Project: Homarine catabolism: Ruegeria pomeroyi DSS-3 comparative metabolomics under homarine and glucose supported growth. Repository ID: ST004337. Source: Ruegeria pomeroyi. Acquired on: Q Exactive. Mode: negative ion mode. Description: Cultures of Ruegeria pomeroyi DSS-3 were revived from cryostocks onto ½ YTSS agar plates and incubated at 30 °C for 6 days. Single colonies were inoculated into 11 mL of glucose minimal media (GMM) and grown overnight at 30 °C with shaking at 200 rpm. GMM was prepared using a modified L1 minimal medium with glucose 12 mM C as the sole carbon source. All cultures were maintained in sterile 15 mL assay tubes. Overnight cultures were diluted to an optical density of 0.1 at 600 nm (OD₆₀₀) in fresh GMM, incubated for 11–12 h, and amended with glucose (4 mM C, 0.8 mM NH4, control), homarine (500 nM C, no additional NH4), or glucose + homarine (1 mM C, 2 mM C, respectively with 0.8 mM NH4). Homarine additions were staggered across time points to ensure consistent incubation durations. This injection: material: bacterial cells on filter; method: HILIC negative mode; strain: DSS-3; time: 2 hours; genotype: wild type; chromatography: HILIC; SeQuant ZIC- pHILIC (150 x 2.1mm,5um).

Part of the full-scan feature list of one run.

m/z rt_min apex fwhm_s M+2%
122.0349 7.44 1.8e5 4 -
147.0667 7.44 1.7e5 4 -
108.0555 7.44 1.5e5 4 -
93.0082 7.44 1.1e5 4 -
61.0167 7.44 1.1e5 12 -
108.0191 7.44 1.1e5 9 -
146.0714 7.44 1.1e5 4 -
67.0289 7.44 1.0e5 6 -
96.0555 7.44 1.0e5 4 -
134.0713 7.44 9.8e4 6 -
69.0082 7.44 9.7e4 4 -
177.0774 7.44 9.0e4 4 -
216.0885 7.44 4.6e4 23 -
150.0299 7.44 4.5e4 22 -
156.0558 7.44 4.2e4 11 -
132.0193 7.44 3.5e4 28 -
281.2486 7.46 1.1e5 8 -
258.9211 7.48 3.9e4 21 -
293.8911 7.51 3.9e4 48 -
119.0338 7.52 4.9e4 23 -
338.1975 7.54 3.9e4 54 -
133.0509 7.55 2.3e5 7 -
122.0349 7.55 1.4e5 4 -
185.0823 7.55 5.0e4 20 -
135.0554 7.55 5.0e4 3 -
158.0715 7.55 3.7e4 12 -
258.0807 7.58 3.4e4 55 -
81.0446 7.63 3.1e5 14 -
63.9913 7.70 3.5e4 48 -
256.0860 7.71 1.2e5 52 -
437.1348 7.71 8.8e4 21 -
218.9630 7.73 1.2e5 35 -
164.0345 7.73 7.9e4 59 -
156.9433 7.74 7.6e4 47 -
129.0376 7.74 6.0e4 24 -
131.0833 7.76 1.5e5 18 -
184.0851 7.76 5.5e4 18 -
151.0617 7.78 2.1e5 23 -
84.9895 7.78 7.7e4 45 -
168.0902 7.78 3.8e4 11 -
140.9851 7.79 1.9e5 75 -
122.0844 7.79 4.3e4 14 -
162.0413 7.81 2.2e5 24 -
174.9613 7.82 5.6e4 53 -
146.9650 7.82 5.5e4 38 -
210.0782 7.84 5.1e4 11 -
325.0277 7.84 4.2e4 17 -
164.0821 7.84 4.2e4 9 -
158.0460 7.84 4.1e4 8 -
240.9452 7.84 4.0e4 39 -
174.0776 7.84 3.6e4 10 -
81.0446 7.85 3.4e5 5 -
155.9460 7.85 1.2e5 39 -
302.0005 7.85 8.4e4 27 -
313.9310 7.87 1.4e5 37 -
233.9239 7.87 9.5e4 38 -
116.0342 7.87 4.6e4 31 -
135.9700 7.87 4.3e4 31 -
292.1039 7.87 3.7e4 27 -
124.9903 7.89 8.5e4 25 -
89.0133 7.89 4.0e4 11 -
292.8915 7.90 1.9e5 42 -
214.0811 7.90 1.1e5 8 -
173.9567 7.92 3.4e5 84 -
95.9830 7.92 5.4e4 25 -
128.9928 7.92 5.4e4 21 -
278.9301 7.92 4.0e4 12 -
174.9539 7.93 2.4e5 90 -
235.9533 7.93 2.0e5 41 -
210.0590 7.93 1.3e5 31 -
208.9341 7.93 6.7e4 41 -
310.9021 7.95 2.6e5 42 -
101.0232 7.95 8.6e4 63 -
159.0291 7.95 8.0e4 25 -
100.0028 7.95 4.3e4 12 -
136.0393 7.95 4.1e4 29 -
312.8990 7.95 4.0e4 29 -
194.9393 7.97 1.6e5 94 -
72.0079 7.97 7.2e4 12 -
311.9017 7.97 5.3e4 43 -
378.9405 7.97 4.9e4 9 -
300.9632 7.97 4.9e4 21 -
126.9039 7.97 4.6e4 17 -
68.9945 7.97 4.1e4 35 -
117.9274 7.97 3.4e4 8 -
96.9762 7.98 3.2e5 11 -
61.0166 7.98 9.8e4 5 -
336.8987 7.98 4.5e4 7 -
370.8688 8.00 7.1e4 17 -
170.9960 8.00 6.8e4 31 -
127.9470 8.00 3.7e4 19 -
103.0388 8.00 3.5e4 29 -
137.9856 8.01 5.0e4 15 -
272.8833 8.01 4.4e4 65 -
332.8840 8.01 3.7e4 34 -
267.0735 8.03 1.6e5 14 -
138.0186 8.04 1.3e5 24 -
185.0214 8.04 7.2e4 7 -
79.9561 8.04 4.2e4 30 -
115.0025 8.04 4.0e4 14 -
